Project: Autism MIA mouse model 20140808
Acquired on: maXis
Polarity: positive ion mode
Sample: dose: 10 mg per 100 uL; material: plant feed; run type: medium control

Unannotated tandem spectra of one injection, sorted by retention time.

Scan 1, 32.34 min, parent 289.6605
89.888 , 64
106.088 , 63
107.098 , 65
125.001 , 55
136.929 , 52
153.029 , 54
158.031 , 55
158.076 , 51
161.958 , 52
173.007 , 54
175.048 , 50
182.965 , 46
184.075 , 100
213.952 , 49
215.059 , 49
215.947 , 45
216.989 , 48
229.077 , 48
231.047 , 51
235.122 , 48
240.033 , 52
244.954 , 65
254.125 , 50
256.926 , 60
257.066 , 54
265.136 , 61
268.962 , 45
277.155 , 68
282.057 , 74
282.191 , 71
282.923 , 52

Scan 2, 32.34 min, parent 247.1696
71.951 , 23
116.969 , 21
119.021 , 20
127.006 , 18
134.979 , 16
147.029 , 19
155.023 , 21
156.956 , 18
165.174 , 21
176.121 , 27
177.006 , 21
178.058 , 21
182.121 , 29
183.059 , 25
185.131 , 27
189.057 , 15
194.899 , 17
203.139 , 20
204.098 , 22
205.100 , 23
208.113 , 15
209.012 , 20
212.147 , 76
213.116 , 50
214.943 , 25
217.980 , 21
218.077 , 15
219.985 , 18
220.067 , 18
221.152 , 100
227.094 , 17
228.073 , 25
232.061 , 25
237.099 , 21
244.102 , 20
245.194 , 21

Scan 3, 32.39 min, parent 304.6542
62.942 , 37
110.977 , 39
147.057 , 55
149.115 , 39
149.132 , 47
158.036 , 44
163.956 , 43
166.939 , 41
167.035 , 37
171.123 , 56
184.075 , 100
195.102 , 60
195.138 , 52
204.997 , 51
205.168 , 51
212.239 , 43
227.103 , 43
228.872 , 37
237.139 , 39
244.043 , 40
251.059 , 53
251.901 , 54
258.040 , 39
258.861 , 39
280.722 , 43
281.910 , 45
282.160 , 39
284.930 , 37
286.214 , 38
291.151 , 53
295.142 , 36
298.139 , 37

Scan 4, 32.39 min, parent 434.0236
104.122 , 42
112.994 , 40
119.086 , 33
184.071 , 62
207.130 , 30
209.130 , 31
214.902 , 28
232.937 , 37
253.149 , 35
276.103 , 39
303.216 , 28
315.176 , 39
332.875 , 30
336.824 , 31
339.018 , 29
347.156 , 31
348.142 , 40
349.168 , 34
350.179 , 32
351.214 , 32
361.169 , 36
367.174 , 100
378.189 , 37
387.152 , 31
388.234 , 28
392.206 , 32
393.014 , 30
405.200 , 33
411.001 , 35
414.287 , 29
425.145 , 29
432.269 , 37
432.319 , 33

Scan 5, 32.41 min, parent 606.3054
91.051 , 18
158.993 , 19
163.122 , 19
177.165 , 16
180.952 , 18
184.077 , 28
185.004 , 18
198.968 , 25
237.997 , 16
239.873 , 19
312.056 , 18
324.908 , 20
339.218 , 44
351.964 , 18
369.154 , 19
396.983 , 16
420.712 , 17
426.829 , 17
428.186 , 16
431.526 , 17
434.738 , 17
444.882 , 22
445.204 , 20
445.377 , 20
447.209 , 17
451.341 , 17
463.806 , 24
479.716 , 22
487.989 , 21
497.002 , 18
508.140 , 20
560.301 , 18
563.960 , 21
579.171 , 17
603.457 , 17
606.314 , 100

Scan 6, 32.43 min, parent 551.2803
104.118 , 13
120.967 , 12
153.092 , 16
184.077 , 14
191.179 , 14
215.176 , 15
222.190 , 15
232.118 , 17
241.137 , 13
246.107 , 14
254.150 , 13
279.148 , 13
322.814 , 18
339.219 , 12
358.223 , 12
360.183 , 15
361.184 , 14
371.171 , 12
375.243 , 13
384.017 , 15
418.145 , 14
421.083 , 15
430.522 , 16
433.279 , 14
439.749 , 15
442.896 , 17
444.706 , 13
457.122 , 13
464.419 , 13
466.242 , 13
475.790 , 13
502.386 , 14
512.439 , 16
525.087 , 15
525.734 , 19
551.281 , 100

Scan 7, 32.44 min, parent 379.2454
111.023 , 14
126.027 , 11
127.042 , 13
131.004 , 35
146.020 , 14
147.036 , 11
151.052 , 13
155.030 , 11
157.040 , 11
162.032 , 12
168.095 , 11
171.003 , 13
189.038 , 12
192.959 , 11
211.926 , 11
217.041 , 17
221.039 , 12
227.016 , 11
233.028 , 12
242.901 , 14
251.917 , 12
279.158 , 15
281.170 , 12
282.147 , 11
308.332 , 13
311.066 , 11
313.208 , 12
331.737 , 12
342.197 , 13
352.087 , 14
356.891 , 12
360.181 , 100
360.684 , 60
360.747 , 14
361.184 , 24
379.245 , 54

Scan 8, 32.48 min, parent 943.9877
104.104 , 54
184.083 , 30
260.111 , 35
283.010 , 26
314.090 , 32
317.189 , 33
347.215 , 22
396.215 , 28
413.005 , 26
432.994 , 24
435.290 , 25
454.210 , 26
472.184 , 25
479.289 , 21
485.271 , 32
529.218 , 24
531.240 , 25
544.337 , 34
570.222 , 24
579.282 , 28
580.805 , 27
613.320 , 23
621.276 , 32
621.355 , 22
628.305 , 25
644.890 , 43
674.321 , 23
687.009 , 26
696.346 , 25
725.364 , 34
809.294 , 23
881.005 , 38
897.285 , 24
899.306 , 25
912.464 , 30
943.991 , 100

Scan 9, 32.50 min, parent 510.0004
71.952 , 34
95.048 , 44
119.084 , 44
167.997 , 36
192.146 , 34
261.226 , 34
293.047 , 40
293.215 , 38
313.171 , 34
335.024 , 34
339.288 , 37
360.175 , 100
360.683 , 41
366.663 , 41
389.352 , 37
417.825 , 32
422.734 , 42
426.328 , 56
426.822 , 65
428.252 , 40
430.820 , 42
446.840 , 34
448.662 , 38
453.787 , 34
460.232 , 36
464.921 , 34
466.165 , 37
477.749 , 34
492.353 , 35
494.204 , 34
497.211 , 36
499.800 , 33
504.382 , 33
507.273 , 51
507.997 , 38
508.234 , 36

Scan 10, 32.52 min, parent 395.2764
110.975 , 31
125.001 , 37
129.051 , 28
165.087 , 33
184.076 , 41
201.002 , 34
224.080 , 34
247.063 , 35
251.122 , 38
255.099 , 30
279.172 , 29
289.112 , 33
291.164 , 33
297.042 , 36
300.994 , 29
309.176 , 40
313.227 , 32
316.846 , 30
319.265 , 33
319.976 , 36
327.829 , 30
328.150 , 37
336.883 , 29
337.206 , 43
346.034 , 35
347.186 , 29
352.688 , 34
353.197 , 40
362.853 , 29
367.179 , 54
369.192 , 41
371.175 , 38
377.953 , 33
392.238 , 33
393.211 , 40
395.276 , 100

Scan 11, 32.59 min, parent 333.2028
119.084 , 16
137.009 , 18
142.012 , 19
153.100 , 20
171.004 , 15
188.109 , 20
191.179 , 16
206.101 , 15
210.129 , 17
210.958 , 17
221.000 , 17
222.084 , 14
238.095 , 17
239.066 , 18
240.268 , 16
247.126 , 19
260.907 , 19
265.146 , 16
273.176 , 14
273.909 , 20
281.139 , 15
281.890 , 18
285.071 , 14
285.115 , 17
287.127 , 16
288.125 , 14
289.010 , 20
290.886 , 15
294.954 , 14
300.049 , 15
307.135 , 18
310.151 , 16
323.232 , 14
325.144 , 20
331.125 , 20
333.206 , 100

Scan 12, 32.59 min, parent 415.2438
119.085 , 23
152.989 , 24
166.069 , 29
172.119 , 23
178.082 , 35
184.072 , 46
201.171 , 26
207.061 , 26
209.078 , 26
226.256 , 24
228.983 , 23
235.180 , 23
272.145 , 35
281.158 , 29
285.169 , 29
293.015 , 37
308.895 , 29
309.174 , 22
310.305 , 23
321.199 , 26
323.175 , 22
330.008 , 26
330.167 , 24
337.204 , 29
338.209 , 27
340.224 , 25
341.217 , 24
349.227 , 28
357.219 , 28
367.025 , 23
371.156 , 23
377.111 , 25
399.126 , 24
412.416 , 22
413.314 , 36
415.245 , 100
